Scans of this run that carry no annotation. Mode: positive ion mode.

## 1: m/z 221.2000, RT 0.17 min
204.1486:6
203.1468:100
193.2222:15
191.1810:3
180.1010:2
179.0987:20
177.0932:5
175.1720:29
173.0958:3
163.1719:21
161.1119:31
152.1646:4
151.0854:2
125.1284:7
113.1091:7
111.0453:5
110.0967:3
109.0859:9

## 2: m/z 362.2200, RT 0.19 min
345.1543:100
344.3655:19
343.3810:5
327.2186:14
317.2005:4
302.1918:6
299.2094:4
295.1905:3
285.1910:4
276.9741:4
275.1281:4
157.0403:7
123.1084:6
115.0614:3
113.0779:6
111.1397:7
99.0464:8
97.0674:8

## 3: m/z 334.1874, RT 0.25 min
317.1305:100
316.3028:31
299.2120:23
257.2163:15
204.1630:14
171.0787:44
169.1893:34
167.1113:21
157.1503:15
155.1864:14
149.1030:18
141.1259:15
123.1576:13
115.1337:30
111.0908:19
109.0456:20
99.0508:22
97.0472:33

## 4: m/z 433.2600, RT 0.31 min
416.2642:84
415.1859:100
398.2197:18
397.1641:12
391.2003:12
389.1145:30
387.2277:16
375.0815:25
373.1176:41
360.9850:13
359.0805:19
345.2379:28
322.8923:19
320.9778:54
313.1402:17
211.1915:19
141.1567:12
85.0228:11

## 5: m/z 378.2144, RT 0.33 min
360.2178:84
360.1829:79
341.7310:41
317.2535:46
316.2049:47
260.3262:48
260.3056:45
176.9953:56
176.8380:51
141.0916:91
141.0656:45
126.1664:47
123.0808:69
115.0753:66
113.0606:74
101.0598:68
99.0437:100
97.0650:76

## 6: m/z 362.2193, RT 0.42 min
345.2261:100
327.2219:19
319.1894:6
317.3150:4
303.1548:5
302.1916:6
299.1839:5
284.9997:6
277.0440:4
232.1939:4
169.0871:6
157.1279:12
141.1256:6
122.9609:7
115.1443:6
113.1147:12
99.0403:14
97.1146:10

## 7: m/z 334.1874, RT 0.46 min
334.1849:36
317.1281:100
316.3242:29
299.1242:21
171.1387:43
169.1152:37
167.1626:24
157.1541:18
148.9941:29
141.0969:13
123.0897:20
115.1354:30
113.0852:24
111.1210:20
109.0534:30
101.0593:53
99.0839:17
97.0544:51

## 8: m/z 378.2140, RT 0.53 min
360.2114:40
360.1120:57
344.1810:25
240.7424:28
209.0991:25
164.1053:29
141.0908:44
101.0604:34
99.0440:100
97.0649:72

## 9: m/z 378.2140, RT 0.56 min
361.2233:86
360.2585:100
343.2253:41
325.2440:15
318.1019:12
315.0792:12
297.2897:13
293.1290:19
248.2837:17
157.1595:26
141.0866:30
123.0851:16
115.1012:36
101.0894:23
99.0372:46
98.0398:13
97.1340:41
85.1055:12

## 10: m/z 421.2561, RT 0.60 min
404.1432:21
403.1788:100
390.8936:8
385.2502:11
379.1667:8
378.1423:5
377.0977:8
375.2581:11
365.3092:6
363.0883:20
361.0953:28
359.3161:6
339.1404:7
333.2098:15
321.0160:6
307.0798:7
301.1910:7
291.1931:6

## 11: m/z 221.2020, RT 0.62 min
203.1636:100
195.1870:4
193.1338:19
185.9217:3
179.9320:3
179.0715:14
177.1451:6
175.1557:36
163.1779:20
161.0826:19
159.1391:5
147.1837:5
137.1145:4
127.0912:2
123.0687:5
113.1417:12
99.1154:2
94.0597:2

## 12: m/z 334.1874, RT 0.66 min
317.1559:100
316.1848:31
299.2627:18
257.1493:13
171.0464:32
169.0761:24
167.1171:15
157.0741:24
149.0708:18
141.0897:17
131.0275:18
115.1144:27
113.0488:20
111.0370:12
109.0705:22
101.0798:28
99.1109:19
97.0651:34

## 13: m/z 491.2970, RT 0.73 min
491.2908:100
482.1727:6
474.2826:28
473.2250:62
472.0224:6
456.3100:15
446.9105:8
445.3607:6
433.0784:13
431.1141:22
429.2878:7
403.1784:15
401.1694:7
371.2146:9
359.2446:8
345.0216:6
343.2667:6
329.1569:9

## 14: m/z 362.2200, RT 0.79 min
345.1562:100
344.2118:23
327.1642:20
319.1804:7
303.1127:8
302.1667:4
299.2002:4
277.0783:4
232.1850:4
157.0286:10
141.1196:5
139.0617:4
123.1668:5
115.1415:4
113.1199:10
101.1274:4
99.0269:12
97.1295:8

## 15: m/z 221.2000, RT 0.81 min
203.1219:100
193.2423:9
189.1702:3
179.1547:15
177.1062:8
175.2229:27
173.1871:3
165.1296:9
163.1278:14
161.1829:5
159.1968:4
151.1973:2
127.0368:3
125.0754:8
113.1206:4
109.0269:6
100.9984:3

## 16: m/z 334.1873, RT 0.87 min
317.1027:100
315.9938:35
299.1328:28
257.1779:15
171.0555:37
169.1647:48
167.0994:26
155.1423:18
149.0383:29
131.0587:15
123.0614:13
115.1004:33
113.0153:42
111.1074:18
109.0492:20
101.0131:50
99.0303:26
97.0370:42

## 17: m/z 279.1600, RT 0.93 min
262.0796:4
261.1346:100
251.0522:6
243.2151:16
237.2685:6
235.2206:5
233.1977:14
223.1977:5
221.2347:10
219.0787:18
205.0289:98
191.1634:4
169.1190:4
163.0834:4
155.1855:4
149.1003:25
137.1728:5
123.1258:10

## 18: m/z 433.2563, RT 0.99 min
416.2491:95
415.2620:100
398.2070:19
397.3792:17
389.2000:18
375.1706:22
373.0928:54
370.1219:11
345.2179:20
322.9650:25
321.0139:52
318.9765:9
313.1495:15
303.2863:15
289.0663:17
275.2145:25
227.2080:10
127.1411:11

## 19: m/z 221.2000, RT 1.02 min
204.1416:2
203.1397:100
193.1995:9
189.1838:2
185.2325:8
179.0286:14
175.1971:28
165.1265:10
161.1573:15
159.1867:4
147.1362:3
137.0851:6
123.1002:4
121.1071:3
113.1257:4
111.0648:5

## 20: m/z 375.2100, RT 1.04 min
358.1485:64
357.2289:100
347.3216:8
340.1888:18
331.1135:14
329.3349:13
319.0711:19
317.1753:11
314.9963:18
313.1343:12
287.1788:12
282.7941:7
279.1354:8
271.1617:10
239.0775:7
217.0671:8
213.1551:8
189.0826:7

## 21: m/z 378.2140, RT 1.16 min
356.3910:22
329.1992:21
231.9836:19
206.1245:18
142.0983:30
141.0912:28
138.9943:24
123.0807:43
115.0749:31
113.0602:44
101.0598:30
99.0442:100
97.0648:59

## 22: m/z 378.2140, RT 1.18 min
361.1454:100
360.1616:64
343.1829:20
319.2351:7
318.0862:14
315.1591:14
293.0218:11
248.1000:18
171.1341:10
157.0426:25
155.0050:8
141.1213:14
139.0568:11
131.1155:7
115.0919:32
113.1049:12
111.0356:12
99.0674:28

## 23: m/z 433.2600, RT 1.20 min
416.2226:84
415.1818:100
397.0745:12
389.1472:12
387.2824:20
375.1136:23
374.2180:12
373.0516:28
345.2278:17
329.2665:9
323.0119:9
321.0367:25
313.2200:13
303.1487:15
289.2236:14
275.1472:23
227.2521:10
141.1761:16

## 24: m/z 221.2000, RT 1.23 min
203.1181:100
199.0871:3
189.1774:3
177.1078:4
175.2149:34
165.1769:12
164.1444:3
163.1334:21
162.0058:4
161.1467:17
151.1103:3
139.1769:4
135.0980:3
133.1564:3
121.0678:4
113.0988:4
111.0529:4

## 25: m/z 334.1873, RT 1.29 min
317.1212:100
316.2379:35
299.2207:18
257.1625:20
171.1130:43
169.1162:24
167.0999:20
157.0707:15
155.0911:13
149.0179:21
123.0436:19
115.1135:24
113.1143:33
111.0321:17
109.0994:19
101.0854:36
99.1113:18
97.0258:38

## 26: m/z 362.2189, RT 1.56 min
345.1476:100
344.1635:18
326.9982:17
317.2294:6
303.0464:7
302.2525:8
301.3433:5
299.1131:4
285.1744:9
227.1557:3
181.2108:5
157.1088:13
123.1248:8
115.0894:6
113.0211:9
100.9943:9
99.0612:13
97.1119:7

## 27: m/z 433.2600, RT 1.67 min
416.3110:67
415.1923:100
398.1880:13
397.1854:13
389.2286:19
374.4496:15
373.2057:25
359.1391:9
345.2503:14
344.1818:9
323.0219:16
320.9555:28
318.9487:11
305.2994:12
289.1900:14
275.1913:13
211.0569:11
141.1597:16

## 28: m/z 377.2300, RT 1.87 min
360.1666:33
359.2479:100
349.1719:12
347.2317:9
342.2460:27
341.3698:11
335.0374:8
333.1907:20
331.2877:20
319.1133:25
317.0482:65
315.2983:10
303.2208:14
289.2631:20
247.1640:10
233.1087:10
158.1285:8
153.1880:11

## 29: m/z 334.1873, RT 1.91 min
317.1139:100
316.2197:24
299.0456:27
257.1232:15
204.0298:12
171.1641:31
169.1635:27
166.9757:14
155.1859:15
149.0257:23
123.0893:16
115.1283:32
113.1107:24
111.1449:15
109.1179:19
101.0728:34
99.1382:23
97.0908:39

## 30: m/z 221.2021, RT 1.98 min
205.1049:4
204.0677:4
203.0732:100
179.1823:21
177.1411:5
175.2006:36
173.1926:3
165.1043:11
163.1805:24
162.1363:7
161.2005:23
137.1287:7
135.1293:3
133.1067:4
124.9559:13
123.0500:6
113.0979:7
111.1458:7

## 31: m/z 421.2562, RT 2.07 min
363.1766:35
344.3534:28
333.2408:31
333.2040:30
315.1400:31
300.8350:99
277.0013:65
180.8967:35
164.9204:51
158.9044:100
150.9323:39
147.8470:28

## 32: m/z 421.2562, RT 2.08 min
404.1443:16
403.2216:100
385.2960:9
379.2552:7
377.2300:12
375.2253:7
363.2752:14
361.1939:27
359.1383:15
349.0706:22
323.0522:21
305.1165:11
301.0464:14
276.9659:7
265.1251:8
235.1094:7
209.2579:10
123.0987:7

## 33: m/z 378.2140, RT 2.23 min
369.3087:15
361.1078:79
360.3184:100
343.1836:23
334.2893:11
333.2090:9
318.2273:9
316.1721:10
315.2061:9
262.8237:7
248.1568:15
157.0911:16
141.1227:12
125.0861:8
123.1477:10
111.0400:9
101.1369:12
97.1102:21

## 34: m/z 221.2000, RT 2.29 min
204.0767:11
203.1034:100
193.1904:15
179.8685:3
179.0975:16
177.1615:7
175.0737:33
165.1313:6
163.1435:17
161.0908:18
159.1429:4
147.1720:6
134.9996:3
133.0991:10
125.1530:3
113.1255:11
111.1153:5
109.1232:6

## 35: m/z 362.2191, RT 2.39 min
345.2010:100
344.2041:29
343.2782:4
327.1467:17
317.1991:4
302.3012:6
299.1415:6
243.1812:6
232.2289:5
169.0336:4
157.0900:12
123.1395:6
115.1326:6
113.0572:13
111.0493:6
101.0432:6
99.0527:17
97.0417:11

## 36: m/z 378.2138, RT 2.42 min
270.3200:34
180.0077:29
141.0910:49
131.0708:38
123.0807:75
115.0758:49
113.0598:38
108.1213:26
101.0603:56
99.0445:87
97.0651:100
93.0701:32

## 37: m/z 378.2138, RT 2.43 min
361.2108:61
360.1610:100
343.3165:24
342.3604:9
337.0787:10
320.2019:14
318.1573:17
248.1521:32
182.9200:13
157.0319:23
141.1042:11
131.1009:15
123.1495:33
115.1370:32
113.0409:25
111.1107:18
99.0423:21
97.1139:36

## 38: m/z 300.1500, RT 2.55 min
283.7225:4
283.1191:100
282.1245:32
269.1254:5
268.1826:12
265.2203:4
264.0706:2
255.1702:4
254.3153:3
253.3115:2
240.2119:4
224.1328:2
223.0700:2
199.1219:3
170.1537:3
166.0558:3

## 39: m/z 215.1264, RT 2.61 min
198.1975:9
197.2273:100
183.1721:25
181.9038:10
179.1736:18
173.2120:27
171.1337:6
169.1577:21
165.0980:5
159.1372:16
157.1192:9
155.1240:26
154.1541:11
142.9511:8
141.0861:8
137.1095:5
129.0958:7
123.1246:7

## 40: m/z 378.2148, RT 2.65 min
361.1830:75
360.1932:100
346.3433:13
343.2321:15
319.0927:18
318.2221:11
296.0277:18
292.9853:34
290.1997:18
248.1380:33
229.1055:11
171.0485:12
169.1340:10
157.1235:12
141.1513:14
115.1187:13
99.0233:33
95.0940:13

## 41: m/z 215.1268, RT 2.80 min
197.8611:12
197.0914:100
183.1802:8
181.0724:4
179.1785:19
173.1288:11
171.0767:13
163.1878:3
159.1109:4
158.1224:3
157.1608:5
155.0939:28
154.0206:3
141.0002:8
140.0234:4
137.0898:12
123.1353:6
57.0409:3

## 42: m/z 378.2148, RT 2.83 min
360.1912:12
266.8990:12
186.9130:12
160.8236:9
157.9883:10
142.0991:17
128.9540:100
115.0761:13
101.0599:15
99.0441:23
97.0647:13

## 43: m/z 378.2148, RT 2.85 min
361.2017:93
360.2151:100
343.3318:46
334.0024:17
320.2577:19
318.2123:35
297.2096:18
292.9775:25
273.0946:11
248.1440:21
157.0212:21
153.1302:13
142.0809:13
141.1113:12
123.1448:14
115.0444:25
113.1270:26
101.0994:15

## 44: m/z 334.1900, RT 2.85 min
316.1891:28
183.1036:33
169.0868:57
167.0743:19
164.9247:23
157.0865:18
141.0914:17
137.0975:22
131.0704:55
128.9539:56
125.0598:26
123.0811:33
115.0760:59
113.0601:68
109.0653:20
101.0597:44
99.0442:73
97.0650:100

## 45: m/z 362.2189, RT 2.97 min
345.1407:100
344.2691:27
343.3199:6
327.2115:22
326.2866:5
319.0117:5
303.1508:6
302.1350:7
299.2252:7
285.1966:8
277.0943:5
181.1602:5
157.0726:15
123.0967:6
113.0857:7
109.1182:7
99.0786:13
97.0896:10

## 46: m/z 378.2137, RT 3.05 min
360.2264:34
248.2664:31
158.1534:28
141.0917:45
123.0804:53
115.0756:50
111.0806:46
101.0600:58
99.0442:100
97.0654:62

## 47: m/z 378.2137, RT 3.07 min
361.1601:65
360.1658:100
343.2279:27
327.0406:12
320.1458:11
318.1050:21
296.9882:9
248.1378:14
169.0900:8
157.0380:14
155.0884:9
141.0674:12
123.1122:13
115.1327:19
113.0832:19
111.0525:8
100.9878:17
99.0081:23

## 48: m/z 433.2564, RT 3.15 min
416.2086:80
415.2245:100
403.4547:9
397.2324:26
391.1652:14
389.0422:21
387.2817:13
375.2720:10
373.0228:28
359.2671:9
345.1149:16
322.8934:34
320.8703:18
313.1459:12
289.0761:13
275.0529:17
211.0595:11
141.1656:11

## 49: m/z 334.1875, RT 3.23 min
317.1754:100
316.1754:39
299.0904:21
274.0547:8
257.1161:10
171.0890:26
169.1256:14
167.1227:18
163.1991:9
157.0326:15
149.0685:15
123.0413:10
115.0643:23
113.0078:21
111.0751:16
101.0295:33
99.1023:15
97.1090:34

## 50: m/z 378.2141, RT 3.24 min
360.2498:35
163.0537:46
151.9833:38
148.1295:40
131.0712:47
125.0678:38
123.0811:87
115.0771:50
101.0604:48
99.0441:100
97.0729:37
97.0649:84
95.0496:44

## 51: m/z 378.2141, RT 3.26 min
361.1653:91
360.1196:100
343.2256:29
342.3687:34
337.8205:11
334.1303:12
332.3544:17
318.1382:10
315.9283:13
248.0795:19
171.1420:11
123.1504:12
115.1167:17
113.1302:18
101.0983:32
99.0677:36
97.0924:29
95.0975:19

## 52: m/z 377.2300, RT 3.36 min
360.2465:19
359.2093:100
342.1736:9
341.3389:20
335.0356:8
333.0808:16
331.1397:13
319.2146:18
317.0178:31
315.2754:6
299.1970:6
293.0813:7
289.3098:9
257.0824:6
247.0083:10
225.2039:8
205.0550:6
99.0627:6

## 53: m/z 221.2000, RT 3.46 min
204.2003:5
203.1187:100
193.2397:11
179.1479:23
177.1225:2
175.1668:25
165.1106:7
163.1334:20
161.0824:12
159.1840:5
151.0736:6
149.1456:3
137.0996:3
133.0584:2
125.1511:5
113.1326:10
111.0792:3

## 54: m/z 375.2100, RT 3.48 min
359.0043:17
358.2036:76
357.2440:100
340.1247:33
339.2640:17
333.1872:21
331.1361:30
329.1439:12
319.1013:25
317.1652:15
315.1782:43
313.1448:14
301.1387:8
291.1063:8
289.1714:9
287.0612:22
271.0325:14
217.2506:7

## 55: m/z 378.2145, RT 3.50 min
373.1318:27
360.1775:37
298.9828:29
224.7763:31
153.0214:27
143.9166:28
142.1008:37
124.8783:23
123.0804:58
115.0753:47
113.0597:51
101.0604:31
99.0443:100
97.9295:28
97.0649:55

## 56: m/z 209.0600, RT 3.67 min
192.2041:5
191.1092:100
173.1467:8
167.0899:39
165.1252:4
163.1717:13
151.0980:13
149.1468:17
147.1503:3
135.0724:6
121.0602:7
113.0323:4
109.1191:4

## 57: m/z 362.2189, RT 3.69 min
345.1306:100
344.1530:21
327.0874:8
326.0950:5
303.1638:5
302.2172:5
299.2685:3
255.2431:3
232.1511:4
181.2289:3
169.1138:3
157.1620:9
123.0777:8
115.0531:3
113.1123:9
109.1416:4
99.0488:11
97.1294:6

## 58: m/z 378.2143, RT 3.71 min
360.2824:32
360.1831:37
329.2801:38
302.2168:31
292.9105:37
184.8655:34
141.0909:56
125.1393:32
123.0810:44
113.0597:54
109.0655:35
102.9013:32
101.0600:71
99.0514:26
99.0438:100
97.0650:88

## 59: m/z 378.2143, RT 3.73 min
361.2771:100
360.3140:91
350.3740:8
343.2200:40
342.3887:14
337.3444:12
318.3046:21
311.2858:10
248.2991:27
231.2697:9
156.9879:33
142.0458:10
123.0881:16
115.1244:15
113.0893:23
111.1413:26
101.0935:12
97.0824:21

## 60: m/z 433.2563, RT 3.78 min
416.2094:83
415.1926:100
405.3011:15
398.2228:20
389.0853:28
387.2466:19
375.3163:20
373.1299:45
371.3014:15
359.2458:13
345.2739:13
335.2426:13
322.9727:19
321.0601:37
289.1889:12
211.1337:12
197.1413:10
127.1581:16

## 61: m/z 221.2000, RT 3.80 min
204.2395:7
203.1952:100
193.2005:14
185.2277:2
179.1427:10
177.1964:7
175.1534:15
165.1566:7
161.1604:12
148.9888:3
137.0843:5
135.0170:2
133.0674:4
125.1039:5
123.0391:4
113.0549:9
111.0983:2

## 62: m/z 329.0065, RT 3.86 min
255.1217:4
197.0798:3
176.9899:7
174.9930:17
98.9844:100

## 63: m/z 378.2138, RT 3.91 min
360.1889:31
360.1155:55
301.8508:36
278.7624:30
266.7099:34
262.0423:33
216.2547:31
213.9789:24
213.9724:25
134.0913:31
113.0603:43
101.0595:57
99.0445:100
97.0647:64

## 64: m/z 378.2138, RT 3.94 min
361.0762:76
360.1694:100
343.1898:22
342.2649:18
336.1889:12
334.1310:13
332.9414:15
318.1634:17
315.1210:16
293.0161:12
248.1392:14
157.1183:22
141.0365:16
115.0436:20
113.0461:30
111.0063:27
99.1130:36
97.0439:12

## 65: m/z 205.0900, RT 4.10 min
193.9903:5
187.1399:100
182.1492:4
177.0982:60
175.2150:3
164.1133:4
163.2043:32
161.1275:19
149.1120:73
147.0408:24
135.1028:13
133.0314:3
119.0960:16
109.0964:21
108.0221:3
107.0400:3
95.0160:3

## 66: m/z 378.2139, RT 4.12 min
360.2214:62
360.1250:48
334.6555:41
296.9529:43
266.2938:39
255.2035:39
232.9001:39
161.9383:39
158.2050:38
131.0706:45
129.8961:39
115.0760:70
113.0602:79
111.9777:38
111.0811:42
101.0614:56
99.0444:97
97.0648:100

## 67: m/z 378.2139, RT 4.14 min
361.1477:96
360.2463:100
343.1959:25
337.1826:43
334.3146:23
319.1226:15
318.1458:24
288.2012:14
248.1697:21
157.1527:14
141.0338:15
123.1209:29
115.1075:39
113.0151:30
111.1494:24
101.1010:25
99.0070:50
97.0643:34

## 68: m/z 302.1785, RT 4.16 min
285.1710:8
158.0796:100
145.1106:3

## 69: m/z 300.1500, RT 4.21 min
283.1299:100
282.1888:40
265.2014:4
264.1267:3
258.0297:6
255.2151:6
254.2336:9
242.2172:10
241.1726:7
240.2472:8
238.1250:4
226.1772:4
225.1931:6
128.1108:3

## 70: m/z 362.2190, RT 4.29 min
345.1390:100
344.2328:16
327.1312:21
319.1149:4
317.1412:3
303.0667:6
302.2300:4
299.1742:5
287.0858:3
285.2321:6
232.1989:5
191.1256:24
181.0594:4
157.0536:9
115.1538:3
113.0756:8
101.0975:5
99.0792:12

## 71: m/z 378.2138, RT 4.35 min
360.1872:31
295.8572:30
280.7592:26
266.8546:25
244.2921:28
240.8150:29
193.9880:32
142.0999:34
141.0913:37
130.9751:34
123.0806:56
115.0765:53
113.0601:52
99.0443:100
97.0649:99

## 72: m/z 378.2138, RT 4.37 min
361.2285:69
360.1710:100
343.2520:37
342.1201:14
337.2105:22
318.2533:22
315.2756:14
248.2138:25
211.1831:11
157.0568:18
142.0987:11
141.0958:16
139.1495:11
123.0955:28
113.1094:20
111.1072:22
101.1294:24
99.0392:43

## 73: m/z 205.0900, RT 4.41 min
188.1991:6
187.1628:95
186.2191:2
177.1353:35
161.1826:19
159.1407:31
149.1462:100
147.1294:20
145.0255:16
135.1634:16
123.0866:9
101.0662:4

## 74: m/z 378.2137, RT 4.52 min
362.2630:30
360.1825:34
334.6649:29
333.9452:32
333.6754:30
187.2137:28
168.0117:28
142.1008:30
123.0808:70
115.0758:45
101.0599:47
99.0443:100
97.0652:44

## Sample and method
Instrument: LTQ Velos ETD
Run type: blank
Method: lipidomics LC-MS/MS positive mode
Title: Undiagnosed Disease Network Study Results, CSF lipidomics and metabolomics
